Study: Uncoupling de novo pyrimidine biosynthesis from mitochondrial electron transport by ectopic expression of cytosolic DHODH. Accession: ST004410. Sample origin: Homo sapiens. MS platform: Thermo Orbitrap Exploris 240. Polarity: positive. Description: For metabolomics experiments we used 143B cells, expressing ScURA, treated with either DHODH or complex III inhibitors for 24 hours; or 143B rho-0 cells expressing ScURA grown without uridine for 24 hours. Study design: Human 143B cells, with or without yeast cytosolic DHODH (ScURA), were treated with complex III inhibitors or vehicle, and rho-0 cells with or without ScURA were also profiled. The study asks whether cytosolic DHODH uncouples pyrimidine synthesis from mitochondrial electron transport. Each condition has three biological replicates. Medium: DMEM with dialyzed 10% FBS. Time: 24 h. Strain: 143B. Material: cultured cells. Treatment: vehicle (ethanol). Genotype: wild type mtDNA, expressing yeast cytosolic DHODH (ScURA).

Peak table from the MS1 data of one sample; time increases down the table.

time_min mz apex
14.63 516.846 1.8e5
14.63 95.219 1.6e5
14.63 129.139 1.6e5
14.63 861.782 1.5e5
14.64 274.922 6.3e5
14.64 85.221 2.0e5
14.64 432.838 1.3e5
14.66 128.957 9.8e5
14.66 777.799 2.4e5
14.66 274.924 2.1e5
14.66 72.081 2.1e5
14.66 682.826 1.6e5
14.68 704.808 2.7e5
14.68 819.791 2.7e5
14.68 830.781 2.6e5
14.68 642.810 2.0e5
14.68 600.816 1.7e5
14.68 644.793 1.3e5
14.68 410.882 1.3e5
14.69 788.790 2.9e5
14.69 662.816 2.9e5
14.69 735.808 2.8e5
14.69 746.799 2.8e5
14.69 693.817 2.2e5
14.69 715.799 2.0e5
14.69 695.789 1.6e5
14.69 724.817 1.5e5
14.69 759.765 1.0e5
14.69 736.310 9.7e4
14.71 754.786 2.9e5
14.71 631.816 2.7e5
14.71 766.808 2.4e5
14.71 589.825 2.4e5
14.71 620.826 2.1e5
14.71 673.807 1.9e5
14.71 799.782 1.7e5
14.71 798.750 1.4e5
14.71 776.768 1.4e5
14.71 850.791 1.3e5
14.71 609.834 1.1e5
14.72 564.839 8.1e5
14.72 648.822 8.0e5
14.72 670.804 7.0e5
14.72 546.803 6.7e5
14.72 732.804 6.0e5
14.72 692.786 4.9e5
14.72 714.768 3.8e5
14.72 674.749 3.5e5
14.72 626.840 2.9e5
14.72 710.822 2.6e5
14.72 743.794 1.8e5
14.72 714.742 1.2e5
14.72 228.007 9.9e4
14.72 420.854 9.7e4
14.72 282.910 9.1e4
14.74 542.857 9.7e5
14.74 524.821 9.7e5
14.74 608.803 7.5e5
14.74 312.892 6.3e5
14.74 608.778 5.5e5
14.74 630.785 4.9e5
14.74 436.841 4.4e5
14.74 374.867 4.1e5
14.74 816.786 3.6e5
14.74 736.750 2.1e5
14.74 794.805 1.8e5
14.74 827.778 1.0e5
14.74 504.811 9.5e4
14.74 62.723 6.7e4
14.75 480.857 9.5e5
14.75 586.821 8.7e5
14.75 396.875 5.6e5
14.75 330.877 5.2e5
14.75 652.767 3.8e5
14.75 624.777 2.6e5
14.75 668.741 1.9e5
14.75 708.760 1.8e5
14.75 730.742 1.5e5
14.75 442.836 1.3e5
14.75 408.819 8.7e4
14.75 752.724 7.4e4
14.75 458.875 7.4e4
14.77 478.794 1.1e6
14.77 518.787 6.3e5
14.77 584.759 4.2e5
14.77 562.777 3.3e5
14.77 646.759 2.5e5
14.77 624.752 1.8e5
14.77 342.847 1.6e5
14.77 770.760 1.6e5
14.77 690.723 1.5e5
14.77 270.900 1.4e5
14.77 228.910 1.3e5
14.77 832.759 1.2e5
14.77 102.128 1.0e5
14.77 520.811 9.4e4
14.77 414.847 7.2e4
14.77 560.829 6.7e4
14.78 456.812 6.7e5
14.78 518.813 4.4e5
14.78 540.795 4.3e5
14.78 580.813 3.9e5
14.78 602.795 3.7e5
14.78 664.796 3.4e5
14.78 686.778 3.3e5
14.78 600.733 2.4e5
14.78 748.778 2.1e5
14.78 346.851 2.0e5
14.78 452.815 1.3e5
14.78 662.733 1.1e5
14.78 746.716 1.0e5
14.78 226.911 1.0e5
14.78 436.829 9.4e4
14.78 520.785 8.6e4
14.78 458.811 8.0e4
14.78 286.874 7.6e4
14.80 434.830 8.0e5
14.80 80.954 5.6e5
14.80 558.831 5.4e5
14.80 496.831 4.6e5
14.80 328.866 3.5e5
14.80 412.848 3.4e5
14.80 534.761 2.3e5
14.80 702.752 2.2e5
14.80 640.751 1.6e5
14.80 578.751 1.5e5
14.80 764.753 1.5e5
14.80 724.733 1.5e5
14.80 684.715 1.3e5
14.80 496.766 1.2e5
14.80 474.849 9.5e4
14.80 706.697 8.0e4
14.81 428.796 8.1e5
14.81 494.768 6.0e5
14.81 450.804 4.7e5
14.81 284.876 3.9e5
14.81 472.786 3.5e5
14.81 240.886 3.1e5
14.81 680.769 2.1e5
14.81 352.846 2.1e5
14.81 618.769 2.1e5
14.81 556.769 1.8e5
14.81 786.733 1.4e5
14.81 160.896 1.3e5
14.81 122.945 1.2e5
14.81 572.743 1.0e5
14.81 536.785 8.1e4
14.83 510.742 3.1e5
14.83 512.805 2.9e5
14.83 534.787 2.8e5
14.83 596.787 2.8e5
14.83 574.805 2.8e5
14.83 390.802 2.3e5
14.83 368.820 1.7e5
14.83 318.829 1.6e5
14.83 696.743 1.6e5
14.83 718.725 1.4e5
14.83 550.735 1.3e5
14.83 446.769 1.1e5
14.83 594.725 1.1e5
14.83 656.725 9.1e4
14.83 452.802 8.7e4
14.83 802.708 7.9e4
14.83 740.708 7.3e4
14.83 244.884 7.2e4
14.83 700.689 6.8e4
14.85 366.822 7.9e5
14.85 258.891 5.6e5
14.85 324.830 4.7e5
14.85 404.778 4.4e5
14.85 612.761 1.9e5
14.85 430.795 1.7e5
14.85 164.898 1.4e5
14.85 616.707 1.3e5
14.85 406.776 1.2e5
14.85 203.223 1.1e5
14.85 512.740 9.6e4
14.85 780.726 9.3e4
14.85 358.821 9.2e4
14.85 576.803 7.3e4
14.86 236.909 7.1e5
14.86 96.928 6.9e5
14.86 338.806 5.9e5
14.86 382.796 4.3e5
14.86 444.770 3.4e5
14.86 296.847 2.8e5
14.86 332.162 2.7e5
14.86 428.822 2.3e5
14.86 488.760 2.1e5
14.86 344.840 2.0e5
14.86 528.779 1.7e5
14.86 550.761 1.6e5
14.86 232.842 1.6e5
14.86 634.743 1.2e5
14.86 334.803 1.0e5
14.86 430.820 8.5e4
14.86 712.718 8.1e4
14.88 298.814 1.0e6
14.88 218.866 3.3e5
14.88 466.778 2.3e5
14.88 340.804 1.8e5
14.88 354.780 1.2e5
14.88 460.744 1.1e5
14.88 482.752 7.9e4
14.89 274.865 3.4e5
14.89 590.779 1.7e5
14.89 526.716 1.5e5
14.89 444.796 1.4e5
14.89 160.906 1.3e5
14.89 312.821 1.2e5
14.89 314.787 1.1e5
14.89 384.794 1.1e5
14.89 420.752 1.1e5
14.89 504.734 9.6e4
14.89 360.814 9.3e4
14.89 260.858 8.9e4
14.89 606.753 7.9e4
14.89 734.699 7.6e4
14.89 398.770 7.4e4
14.89 566.734 6.6e4
14.91 250.051 7.8e5
14.91 252.883 2.4e5
14.91 628.735 1.1e5
14.91 180.871 8.2e4
14.91 138.919 7.5e4
14.92 214.927 1.7e5
14.92 243.981 1.4e5
14.92 650.717 7.4e4
14.92 290.839 6.8e4
14.94 171.113 1.0e6
14.94 277.095 1.5e5
14.95 232.040 1.1e5
15.00 171.113 1.0e6
15.06 240.144 8.8e4
15.08 171.113 1.1e6
15.10 584.759 9.4e4
15.16 396.849 4.0e5
15.16 568.785 1.6e5
15.16 586.821 9.1e4
15.16 546.803 7.0e4
15.17 502.813 1.5e5
15.17 502.839 1.1e5
15.17 670.804 1.0e5
15.17 524.821 1.0e5
15.17 630.785 6.9e4
15.17 648.822 6.8e4
15.17 692.785 6.8e4
15.19 462.820 2.8e5
15.19 440.838 1.6e5
15.19 608.803 7.8e4
15.24 171.113 1.1e6
15.24 548.865 8.9e4
15.25 424.864 2.9e5
15.25 252.928 1.2e5
15.25 508.847 1.2e5
15.27 168.946 9.7e5
15.27 552.811 1.8e5
15.27 486.865 1.7e5
15.27 592.829 1.0e5
15.27 358.893 1.0e5
15.27 526.883 1.0e5
15.27 296.918 9.2e4
15.27 314.903 8.4e4
15.27 380.900 7.6e4
15.27 676.811 7.4e4
15.28 340.882 1.0e6
15.28 446.846 3.8e5
15.28 318.900 3.4e5
15.28 486.839 2.1e5
15.28 208.938 1.8e5
15.28 570.847 1.2e5
15.28 530.829 1.0e5
15.28 632.848 9.8e4
15.30 380.875 5.4e5
15.30 402.883 2.6e5
15.30 464.883 1.0e5
15.31 432.838 7.5e4
15.33 240.144 9.1e4
15.33 716.830 7.3e4
15.35 684.811 1.0e5
15.35 654.830 8.9e4
15.35 476.828 8.7e4
15.35 622.811 8.4e4
15.35 304.892 8.4e4
15.35 578.847 8.2e4
15.36 644.793 8.9e4
15.36 343.647 8.8e4
15.39 326.874 3.6e5
15.39 392.845 1.9e5
15.39 454.846 1.4e5
15.39 538.828 1.3e5
15.39 432.864 9.8e4
15.39 560.810 8.8e4
15.43 286.881 5.9e5
15.43 343.145 3.0e5
15.44 492.802 7.2e4
15.46 516.846 1.2e5
15.46 700.785 7.0e4
15.47 494.864 9.1e4
15.47 240.144 8.6e4
15.47 448.812 7.8e4
15.49 370.863 1.9e5
15.49 470.820 7.9e4
15.49 532.820 7.1e4
15.50 158.165 8.2e4
15.52 348.881 1.7e5
15.54 554.802 7.6e4
15.55 408.819 1.1e5
15.57 264.899 9.4e5
15.58 342.848 2.3e5
15.61 240.144 9.3e4
15.63 386.837 1.0e5
15.65 364.855 9.9e4
15.65 568.809 8.6e4
15.66 484.827 1.6e5
15.66 107.070 7.3e4
15.66 282.910 6.6e4
15.68 322.890 7.0e4
15.71 280.873 4.8e5
15.71 302.855 2.9e5
15.71 318.829 8.7e4
15.72 500.801 1.3e5
15.72 546.828 1.2e5
15.72 296.847 1.1e5
15.72 562.802 1.0e5
15.72 426.856 7.2e4
15.74 682.774 9.2e4
15.77 258.891 5.2e5
15.77 478.819 2.5e5
15.79 440.863 5.3e5
15.79 660.792 1.2e5
15.79 654.785 9.4e4
15.80 494.793 6.7e4
15.82 462.845 3.9e5
15.82 676.767 8.4e4
15.84 274.865 9.1e4
15.85 194.085 9.6e5
15.85 456.837 2.7e5
15.90 236.909 5.1e5
15.90 638.810 1.8e5
15.93 616.827 2.3e5
15.94 434.855 3.1e5
15.94 412.873 3.1e5
15.94 632.803 1.2e5
15.99 418.881 7.5e5
16.01 277.095 6.8e4
16.02 610.820 1.4e5
16.02 156.077 9.0e4
16.04 588.838 1.1e5
16.07 396.899 1.1e6
16.07 792.793 8.5e4
16.12 212.089 7.5e4
16.13 214.927 1.9e5
16.13 390.891 1.2e5
16.15 594.845 3.6e5
16.15 418.869 7.1e4
16.21 770.811 1.2e5
16.34 420.857 9.8e4
16.35 572.863 5.5e5
16.38 150.112 1.1e5
16.38 289.237 6.6e4
16.40 190.107 4.8e5
16.40 259.966 9.3e4
16.43 212.088 1.1e5
16.45 594.832 7.0e4
16.45 255.232 7.0e4
16.46 239.967 1.2e5
16.46 552.857 9.7e4
16.51 748.829 1.9e5
16.51 214.099 1.1e5
16.52 212.090 1.1e5
16.52 574.839 8.4e4
16.54 151.096 4.0e5
16.54 235.966 2.3e5
16.54 158.961 1.4e5
16.57 178.107 2.1e5
16.60 195.123 6.9e5
16.60 398.875 1.2e5
16.60 123.055 1.1e5
16.62 550.869 1.3e5
16.62 308.091 8.5e4
16.66 193.998 1.1e6
16.66 155.154 2.1e5
16.68 726.847 2.2e5
16.68 572.851 1.1e5
16.68 354.940 9.3e4
16.68 139.018 8.9e4
16.70 300.202 2.0e5
16.70 238.129 9.1e4
16.71 97.991 1.8e5
16.73 212.099 3.1e5
16.73 223.118 1.5e5
16.74 315.942 1.3e5
16.74 212.088 1.2e5
16.74 269.211 1.0e5
16.74 176.966 7.3e4
16.76 528.899 5.8e5
16.76 148.097 1.3e5
16.76 374.905 1.2e5
16.76 393.920 9.2e4
